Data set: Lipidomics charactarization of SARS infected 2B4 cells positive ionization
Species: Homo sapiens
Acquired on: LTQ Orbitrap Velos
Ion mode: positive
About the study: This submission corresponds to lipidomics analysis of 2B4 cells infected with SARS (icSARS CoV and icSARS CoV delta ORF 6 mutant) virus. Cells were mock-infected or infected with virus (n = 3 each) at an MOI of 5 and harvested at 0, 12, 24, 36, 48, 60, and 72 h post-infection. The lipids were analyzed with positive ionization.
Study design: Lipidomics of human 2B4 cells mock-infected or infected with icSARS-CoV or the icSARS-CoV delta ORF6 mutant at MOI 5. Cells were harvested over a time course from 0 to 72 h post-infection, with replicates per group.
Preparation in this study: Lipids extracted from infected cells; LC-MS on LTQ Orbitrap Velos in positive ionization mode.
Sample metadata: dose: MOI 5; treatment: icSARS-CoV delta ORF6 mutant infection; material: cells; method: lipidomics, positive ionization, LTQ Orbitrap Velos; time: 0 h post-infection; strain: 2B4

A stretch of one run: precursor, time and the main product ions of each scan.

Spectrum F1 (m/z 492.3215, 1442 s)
# 质荷比, 相对强度
320.296, 4
338.333, 30
436.239, 7
449.322, 3
474.330, 100
475.289, 22

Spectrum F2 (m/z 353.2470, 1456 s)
# 质荷比, 相对强度
97.023, 4
179.179, 4
203.106, 15
210.019, 4
230.238, 4
241.122, 7
259.169, 39
297.149, 17
297.185, 51
311.203, 5
312.770, 4
335.234, 8
336.320, 4
338.220, 24
353.242, 100

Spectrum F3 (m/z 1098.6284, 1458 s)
# 质荷比, 相对强度
265.183, 2
289.122, 12
493.215, 3
549.322, 30
573.344, 10
609.342, 4
741.349, 3
759.470, 2
777.459, 5
793.496, 7
833.488, 100
834.089, 3
857.477, 34
909.573, 9
965.546, 4
983.545, 9
1081.637, 6

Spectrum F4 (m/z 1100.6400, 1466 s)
# 质荷比, 相对强度
265.169, 4
289.127, 8
290.135, 7
549.437, 12
550.354, 26
551.364, 17
573.388, 4
574.398, 6
575.375, 4
742.534, 3
743.495, 3
779.585, 4
794.489, 8
795.581, 7
833.510, 12
834.530, 50
835.498, 100
857.350, 4
858.519, 18
859.501, 34
910.581, 4
911.522, 12
915.518, 3
967.610, 6
985.681, 14
1027.544, 3
1082.963, 9
1083.766, 12

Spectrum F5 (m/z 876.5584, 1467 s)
# 质荷比, 相对强度
184.107, 10
341.392, 3
364.316, 3
510.452, 3
577.596, 17
601.478, 2
603.626, 11
615.513, 12
616.516, 39
617.207, 4
691.601, 10
726.667, 2
735.553, 4
747.569, 2
785.462, 4
789.654, 3
803.598, 3
804.586, 3
817.652, 4
820.468, 10
822.678, 10
840.627, 22
841.695, 6
842.617, 9
846.681, 2
858.602, 100
859.745, 12
868.343, 5

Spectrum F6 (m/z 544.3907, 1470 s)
# 质荷比, 相对强度
184.068, 41
257.204, 7
271.220, 3
285.272, 7
304.310, 7
316.340, 5
332.338, 8
355.400, 5
397.349, 3
414.373, 9
415.336, 5
442.437, 3
457.423, 9
484.683, 7
485.293, 17
487.361, 14
488.430, 49
497.423, 6
498.431, 7
500.485, 4
508.473, 8
509.423, 19
512.355, 6
525.468, 14
526.430, 100
527.375, 30
528.010, 3
535.465, 5

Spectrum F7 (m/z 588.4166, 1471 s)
# 质荷比, 相对强度
132.051, 100
392.340, 4
425.299, 3
532.293, 12
544.420, 3
552.409, 3
553.348, 5
570.440, 15
571.369, 28

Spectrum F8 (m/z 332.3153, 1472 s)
# 质荷比, 相对强度
74.089, 7
86.069, 3
118.028, 4
122.017, 100
233.229, 3
261.151, 3
275.168, 5
276.118, 5
284.281, 77
285.302, 2
288.343, 2
290.207, 2
296.342, 6
297.202, 5
313.269, 12
314.275, 66
315.160, 7
332.312, 83

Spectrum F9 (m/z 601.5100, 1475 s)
# 质荷比, 相对强度
203.114, 4
204.148, 3
269.229, 5
270.198, 8
271.182, 5
312.288, 2
313.255, 56
314.255, 100
315.248, 59
345.250, 2
368.313, 2
545.371, 2
583.428, 3
601.505, 4

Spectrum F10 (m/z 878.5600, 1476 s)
# 质荷比, 相对强度
184.083, 19
510.456, 39
568.438, 6
577.528, 6
578.593, 6
579.659, 14
594.503, 25
605.575, 8
618.563, 7
640.424, 7
641.424, 6
675.579, 6
679.675, 6
693.600, 20
712.553, 12
731.406, 10
748.504, 7
749.497, 29
790.123, 7
795.337, 5
819.726, 14
822.544, 6
842.647, 21
843.669, 8
844.700, 9
860.623, 100
861.697, 13
863.001, 10

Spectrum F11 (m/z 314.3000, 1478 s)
# 质荷比, 相对强度
100.076, 4
104.071, 5
296.295, 100

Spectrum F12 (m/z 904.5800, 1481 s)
# 质荷比, 相对强度
286.949, 48
288.042, 9
305.006, 4
599.378, 4
600.507, 4
620.600, 7
622.500, 4
640.598, 5
644.726, 14
646.557, 5
647.341, 3
648.530, 5
686.504, 4
735.358, 5
738.535, 5
749.549, 4
770.571, 4
799.642, 4
844.731, 28
845.675, 4
847.460, 4
848.538, 8
858.661, 4
860.700, 6
868.738, 7
875.748, 9
886.707, 52
887.808, 100

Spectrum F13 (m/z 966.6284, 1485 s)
# 质荷比, 相对强度
259.117, 29
471.326, 9
489.192, 18
527.315, 22
545.298, 34
637.458, 12
639.454, 31
691.350, 8
725.282, 23
747.399, 18
763.434, 38
781.412, 43
785.489, 54
803.542, 43
819.485, 91
837.558, 59
841.567, 98
859.519, 44
875.580, 41
893.531, 17
897.634, 100
903.725, 12
915.618, 16
929.546, 8
930.490, 10
931.638, 80
948.614, 21
949.693, 13

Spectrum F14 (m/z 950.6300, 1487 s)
# 质荷比, 相对强度
363.238, 4
419.242, 6
475.417, 5
476.287, 5
599.342, 3
681.488, 3
690.523, 21
691.443, 3
708.448, 6
709.484, 8
747.377, 16
765.421, 24
803.603, 32
807.836, 3
821.507, 38
845.672, 3
859.525, 10
876.795, 3
877.637, 9
889.738, 8
890.715, 15
894.660, 4
897.694, 7
914.745, 4
915.693, 23
918.691, 3
932.647, 49
933.722, 100

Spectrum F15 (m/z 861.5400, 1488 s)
# 质荷比, 相对强度
183.997, 7
313.305, 4
314.358, 3
343.281, 3
344.314, 3
508.402, 8
509.432, 9
522.263, 3
523.199, 5
537.417, 6
599.534, 13
600.530, 25
601.523, 81
609.326, 4
621.383, 3
650.656, 4
658.662, 3
663.387, 5
676.644, 10
743.494, 4
763.659, 3
801.656, 7
805.559, 3
807.633, 4
825.623, 15
832.615, 5
843.608, 100
844.547, 8

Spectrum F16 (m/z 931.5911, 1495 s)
# 质荷比, 相对强度
283.015, 13
286.930, 18
435.236, 3
525.684, 4
583.473, 5
639.410, 32
649.578, 20
651.534, 5
655.563, 6
671.587, 100
673.470, 9
689.568, 7
713.472, 6
748.136, 4
769.677, 3
819.460, 7
846.667, 3
847.711, 4
861.747, 4
871.470, 5
875.646, 14
885.651, 6
887.600, 4
895.667, 12
901.601, 5
903.590, 3
913.581, 32
914.559, 15

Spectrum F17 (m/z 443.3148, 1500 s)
# 质荷比, 相对强度
109.101, 5
119.085, 5
123.118, 3
155.106, 4
171.101, 3
195.138, 10
199.133, 25
200.136, 5
233.153, 13
270.279, 100
271.282, 18
288.290, 6
289.292, 3
298.310, 13
316.325, 4
331.116, 3
331.190, 4
338.221, 3
343.224, 7
345.171, 3
359.256, 3
369.244, 4
373.176, 6
386.234, 3
387.172, 5
387.241, 25
407.293, 7
413.299, 7

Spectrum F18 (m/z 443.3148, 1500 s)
# 质荷比, 相对强度
233.157, 3
270.252, 11
271.305, 3
288.233, 2
298.276, 2
331.204, 7
369.311, 3
373.111, 5
386.376, 4
387.248, 100
397.317, 3
401.338, 2
407.307, 3
415.316, 2
424.426, 5
425.330, 24
426.297, 3

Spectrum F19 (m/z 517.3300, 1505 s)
# 质荷比, 相对强度
347.141, 6
348.144, 17
349.146, 16
403.203, 10
404.206, 63
405.209, 100
460.269, 12
461.272, 38
517.336, 5

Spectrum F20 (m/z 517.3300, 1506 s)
# 质荷比, 相对强度
403.218, 2
404.225, 7
405.232, 2
459.370, 16
460.297, 100
461.223, 33
461.864, 2

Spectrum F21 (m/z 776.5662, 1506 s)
# 质荷比, 相对强度
109.101, 3
139.075, 2
149.132, 3
151.148, 3
167.143, 2
184.073, 7
195.138, 60
281.175, 41
340.211, 4
358.222, 2
492.404, 2
594.364, 8
776.566, 100

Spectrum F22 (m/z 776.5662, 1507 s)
# 质荷比, 相对强度
167.067, 2
184.020, 7
195.077, 38
253.122, 2
281.137, 100
282.177, 2
340.187, 5
392.245, 3
492.411, 7
496.400, 14
522.494, 3
576.349, 5
577.530, 9
590.406, 2
591.563, 39
594.382, 63
595.393, 2
758.493, 15

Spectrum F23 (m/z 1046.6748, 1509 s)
# 质荷比, 相对强度
268.295, 15
286.287, 87
287.090, 23
302.330, 16
339.386, 27
708.683, 20
778.551, 34
779.525, 19
827.039, 24
831.823, 15
835.583, 27
861.525, 17
916.789, 25
917.740, 15
943.614, 18
945.627, 21
972.735, 18
973.699, 17
983.699, 16
997.175, 19
1001.053, 19
1007.112, 28
1011.464, 42
1016.771, 15
1023.698, 16
1028.530, 53
1029.477, 31
1046.661, 100

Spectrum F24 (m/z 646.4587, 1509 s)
# 质荷比, 相对强度
132.062, 100
184.065, 15
227.113, 8
259.202, 7
321.232, 9
341.423, 9
388.856, 7
392.462, 9
405.277, 12
420.354, 16
490.436, 6
503.274, 51
505.435, 10
516.460, 7
548.485, 9
559.409, 6
573.427, 13
586.387, 12
587.442, 7
590.439, 39
600.547, 7
601.319, 8
610.458, 7
611.315, 21
627.543, 14
628.488, 84
629.484, 68
637.497, 12

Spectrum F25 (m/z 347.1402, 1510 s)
# 质荷比, 相对强度
197.036, 21
215.047, 4
291.078, 100
347.140, 43

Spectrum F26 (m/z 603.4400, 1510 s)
# 质荷比, 相对强度
135.115, 13
161.121, 13
163.111, 21
245.281, 12
247.223, 21
263.222, 34
264.196, 17
265.225, 100
266.236, 21
267.240, 15
313.240, 15
314.351, 14
315.387, 13
319.268, 36
320.370, 23
321.288, 24
339.379, 16
340.351, 15
341.301, 31
345.289, 24
346.352, 52
459.255, 25
528.522, 16
529.570, 31
546.806, 21
547.505, 37
585.358, 69
586.408, 31

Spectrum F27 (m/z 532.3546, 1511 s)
# 质荷比, 相对强度
270.240, 4
288.257, 6
389.177, 3
391.236, 11
417.220, 2
418.325, 4
419.251, 5
420.210, 6
458.292, 3
461.239, 2
472.406, 3
473.363, 5
474.294, 26
475.281, 35
476.271, 100
477.376, 3
486.386, 7
496.469, 4
497.292, 7
513.381, 10
514.371, 29
515.335, 21

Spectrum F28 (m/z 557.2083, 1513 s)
# 质荷比, 相对强度
183.093, 12
270.277, 3
297.145, 13
298.270, 3
339.974, 10
501.329, 5
538.484, 4
540.114, 100

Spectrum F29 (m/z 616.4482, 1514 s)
# 质荷比, 相对强度
288.284, 11
298.319, 36
327.364, 15
328.367, 21
329.319, 14
331.273, 10
332.316, 10
341.362, 19
392.219, 9
453.414, 11
515.334, 34
517.416, 9
529.237, 9
543.420, 9
556.442, 14
559.453, 9
560.368, 28
573.336, 22
578.428, 11
579.862, 14
580.547, 22
581.456, 55
584.556, 9
597.714, 36
598.429, 100
599.423, 78
607.359, 63
608.066, 40

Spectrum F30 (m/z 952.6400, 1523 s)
# 质荷比, 相对强度
601.403, 2
692.472, 3
693.336, 3
710.358, 11
711.443, 24
748.497, 5
749.421, 11
765.329, 3
766.461, 36
767.427, 72
804.414, 7
805.488, 32
821.874, 7
822.566, 30
823.485, 100
824.287, 3
861.573, 13
878.803, 6
879.577, 11
899.647, 2
917.622, 19
934.755, 4
935.660, 2

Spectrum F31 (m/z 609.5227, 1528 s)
# 质荷比, 相对强度
141.063, 10
155.146, 10
169.065, 13
183.146, 9
221.128, 9
225.247, 27
263.229, 17
265.100, 35
266.103, 14
281.238, 78
285.136, 9
293.145, 18
298.314, 9
321.185, 100
322.176, 47
355.043, 33
367.230, 13
369.234, 21
398.307, 13
399.303, 9
475.368, 10
535.290, 10
552.471, 12
553.355, 74
573.328, 18
590.815, 12
591.502, 59
592.434, 25

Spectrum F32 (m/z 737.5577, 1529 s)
# 质荷比, 相对强度
184.015, 22
211.041, 11
245.172, 17
263.188, 59
265.200, 9
301.233, 16
303.308, 12
319.243, 17
339.270, 10
455.314, 18
473.335, 10
475.310, 62
531.427, 15
540.497, 18
541.525, 40
550.571, 9
552.523, 26
583.555, 13
596.496, 13
601.536, 44
639.544, 20
681.395, 18
701.480, 21
702.548, 13
707.531, 20
719.561, 100
720.566, 34
728.801, 16

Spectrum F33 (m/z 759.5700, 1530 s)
# 质荷比, 相对强度
121.064, 3
133.086, 18
149.096, 3
165.091, 3
177.112, 3
184.073, 100
185.077, 12
291.231, 9
417.370, 4
447.260, 2
573.396, 3

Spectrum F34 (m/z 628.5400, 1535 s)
# 质荷比, 相对强度
145.046, 7
163.081, 10
175.102, 8
189.115, 6
201.091, 8
203.108, 10
247.196, 8
265.218, 30
266.206, 8
269.188, 7
270.221, 6
271.205, 12
289.220, 15
321.254, 10
339.275, 18
340.268, 17
341.278, 100
342.286, 81
343.268, 22
344.303, 8
345.265, 56
346.258, 22
553.515, 9
554.469, 11
572.404, 14
610.449, 21
611.458, 19
628.544, 38

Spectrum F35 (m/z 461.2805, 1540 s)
# 质荷比, 相对强度
331.126, 3
387.194, 24
405.219, 100
425.314, 2
443.276, 21

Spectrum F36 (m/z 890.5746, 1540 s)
# 质荷比, 相对强度
282.988, 7
286.991, 6
505.297, 10
506.303, 10
540.362, 4
548.644, 7
566.559, 4
609.543, 9
628.549, 3
629.594, 5
630.674, 7
631.650, 7
649.478, 5
705.655, 13
761.491, 5
773.100, 4
817.455, 4
831.579, 4
834.450, 10
845.884, 3
854.715, 12
855.672, 11
856.829, 4
861.704, 10
872.635, 100
873.539, 14
877.943, 4
882.036, 6

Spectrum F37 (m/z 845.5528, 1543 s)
# 质荷比, 相对强度
90.972, 4
103.115, 4
116.891, 5
116.966, 4
120.966, 5
184.073, 100
185.074, 9
189.164, 7
243.808, 5
269.226, 16
283.019, 12
287.236, 8
291.079, 4
341.300, 6
346.159, 4
379.297, 5
397.743, 5
420.693, 5
461.268, 9
472.181, 4
482.544, 4
553.874, 4
585.526, 9
656.152, 5
704.696, 4

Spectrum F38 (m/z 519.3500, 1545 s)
# 质荷比, 相对强度
331.147, 7
332.149, 19
333.151, 14
387.207, 20
388.211, 72
389.214, 100
405.218, 4
406.221, 25
407.225, 32
419.229, 2
443.272, 7
444.273, 27
445.276, 67
461.281, 2
462.285, 22
463.287, 54
483.378, 4
488.403, 3
501.346, 3
519.351, 28

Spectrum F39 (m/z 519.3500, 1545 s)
# 质荷比, 相对强度
388.225, 3
406.235, 5
443.308, 2
444.305, 13
445.304, 6
461.390, 16
462.307, 100
463.245, 43
500.361, 7
501.358, 4

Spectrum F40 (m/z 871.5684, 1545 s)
# 质荷比, 相对强度
121.833, 5
184.073, 100
229.203, 5
233.153, 15
261.037, 12
265.003, 6
269.227, 8
277.781, 5
282.166, 5
283.019, 86
346.955, 5
369.280, 9
379.215, 7
383.353, 5
419.249, 9
522.929, 5
532.648, 5
589.519, 17
611.541, 25

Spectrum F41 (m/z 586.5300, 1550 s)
# 质荷比, 相对强度
129.033, 7
157.016, 8
159.049, 7
169.073, 9
171.074, 12
185.161, 7
203.116, 28
204.115, 17
225.268, 8
241.174, 9
269.199, 75
270.180, 80
271.192, 12
272.205, 10
281.240, 18
282.243, 19
287.215, 20
288.225, 18
297.125, 70
298.159, 100
299.152, 86
300.273, 13
344.268, 7
353.335, 9
354.348, 11
530.361, 17
568.415, 32
569.323, 63

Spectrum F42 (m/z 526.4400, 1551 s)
# 质荷比, 相对强度
195.138, 19
196.141, 13
270.279, 30
271.283, 35
272.286, 3
281.175, 6
282.178, 7
324.217, 3
325.220, 4
342.227, 7
343.231, 11
507.424, 68
508.427, 14
526.438, 100

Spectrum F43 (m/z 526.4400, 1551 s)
# 质荷比, 相对强度
195.072, 3
196.083, 2
270.258, 15
271.253, 18
272.208, 2
275.076, 2
281.147, 3
282.157, 4
342.205, 3
343.212, 5
481.319, 2
507.450, 100
508.450, 25

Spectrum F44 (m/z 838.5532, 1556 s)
# 质荷比, 相对强度
184.031, 3
475.261, 3
573.359, 18
578.583, 3
625.385, 4
651.669, 2
652.652, 3
653.605, 100
700.505, 5
705.409, 4
723.329, 2
802.636, 3
819.782, 3
820.707, 18
821.525, 26

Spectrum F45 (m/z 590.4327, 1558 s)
# 质荷比, 相对强度
135.079, 3
176.997, 3
225.223, 2
247.199, 3
251.177, 9
253.239, 4
263.185, 6
265.193, 10
270.269, 3
303.150, 25
313.224, 32
314.250, 19
319.208, 7
321.212, 4
327.242, 9
328.264, 3
339.258, 5
447.368, 3
449.339, 6
476.301, 6
515.490, 5
516.481, 3
530.397, 5
533.512, 4
534.314, 10
555.346, 5
572.399, 17
573.397, 100

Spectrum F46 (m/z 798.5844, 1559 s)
# 质荷比, 相对强度
102.055, 7
107.038, 5
159.974, 6
184.073, 100
205.179, 7
247.927, 6
297.273, 6
313.273, 35
327.865, 6
339.291, 14
340.290, 12
414.300, 6
459.248, 16
460.247, 16
599.500, 19

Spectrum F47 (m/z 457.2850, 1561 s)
# 质荷比, 相对强度
254.127, 2
271.090, 16
272.208, 19
310.272, 4
327.125, 14
328.153, 19
345.233, 6
383.441, 7
384.323, 13
397.392, 4
401.253, 100
402.269, 2
421.386, 4
439.343, 12
440.400, 5

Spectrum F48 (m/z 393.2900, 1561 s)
# 质荷比, 相对强度
71.103, 12
113.093, 40
114.094, 26
115.050, 7
148.956, 59
149.974, 56
150.999, 35
155.035, 3
167.009, 11
168.003, 14
169.030, 11
187.089, 4
243.207, 3
261.136, 7
262.195, 15
263.095, 23
279.179, 20
280.149, 69
281.141, 100
319.283, 3
331.296, 5
337.212, 59
348.158, 7
349.176, 24
357.306, 5
365.343, 4
375.422, 32
376.395, 3

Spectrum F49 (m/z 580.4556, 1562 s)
# 质荷比, 相对强度
265.206, 3
266.221, 3
270.277, 100
271.246, 2
337.184, 7
562.488, 29

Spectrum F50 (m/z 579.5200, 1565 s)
# 质荷比, 相对强度
239.194, 7
240.174, 9
241.251, 3
248.210, 4
265.204, 12
266.208, 18
267.236, 6
270.243, 100
321.327, 2
322.269, 4
323.366, 3
337.160, 6
504.489, 2
505.478, 4
523.389, 3
561.468, 4
562.447, 29

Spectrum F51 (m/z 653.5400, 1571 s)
# 质荷比, 相对强度
145.018, 10
157.041, 11
159.042, 11
169.036, 13
171.038, 13
173.050, 12
183.048, 13
185.066, 15
187.061, 10
197.073, 9
199.080, 11
201.092, 12
211.071, 12
213.107, 10
225.082, 10
265.175, 11
267.190, 14
294.168, 10
339.242, 11
341.276, 92
342.273, 100
343.278, 19
367.232, 16
368.226, 20
369.235, 9
371.261, 11
597.361, 11
635.474, 13
